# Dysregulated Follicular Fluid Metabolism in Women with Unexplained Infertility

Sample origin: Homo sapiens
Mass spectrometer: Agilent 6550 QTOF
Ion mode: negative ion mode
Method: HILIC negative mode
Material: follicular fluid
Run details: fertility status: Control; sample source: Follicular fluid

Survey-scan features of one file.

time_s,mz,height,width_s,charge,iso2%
1017,887.019,1.1e3,36,-,-
1017,803.011,1.1e3,13,-,-
1017,813.017,1.1e3,33,-,-
1017,851.021,1.1e3,20,-,-
1017,857.021,1.1e3,16,-,-
1017,841.016,1.1e3,31,-,-
1017,785.012,1.1e3,25,-,-
1017,825.018,1.1e3,20,-,-
1017,817.023,1.1e3,28,-,-
1017,809.012,1.1e3,33,-,-
1017,775.013,1.0e3,28,-,-
1017,879.032,1.0e3,42,-,-
1017,777.015,9.9e2,31,-,-
1017,833.025,9.8e2,34,-,-
1017,735.016,9.6e2,45,-,-
1017,771.014,9.5e2,21,-,-
1017,755.012,9.4e2,20,-,-
1017,457.179,9.2e2,80,-,-
1017,791.014,9.0e2,38,-,-
1017,669.001,8.8e2,33,-,-
1017,675.008,8.7e2,14,-,-
1017,767.016,8.7e2,20,-,-
1017,719.010,8.7e2,33,-,-
1017,154.864,8.5e2,32,-,-
1017,697.013,8.2e2,26,-,-
1017,715.005,8.1e2,13,-,-
1017,290.060,7.7e2,49,-,-
1017,679.006,7.6e2,28,-,-
1017,317.020,7.5e2,37,-,-
1017,677.006,7.3e2,26,-,-
1017,629.009,7.1e2,17,-,-
1017,625.007,6.2e2,20,-,-
1017,420.069,5.8e2,28,-,-
1020,515.050,1.5e3,25,2,-
1020,873.020,1.4e3,28,-,-
1020,220.141,1.3e3,49,-,-
1020,855.017,1.3e3,26,-,-
1020,849.023,1.2e3,28,-,-
1020,877.019,1.2e3,20,-,-
1020,793.013,1.2e3,16,-,-
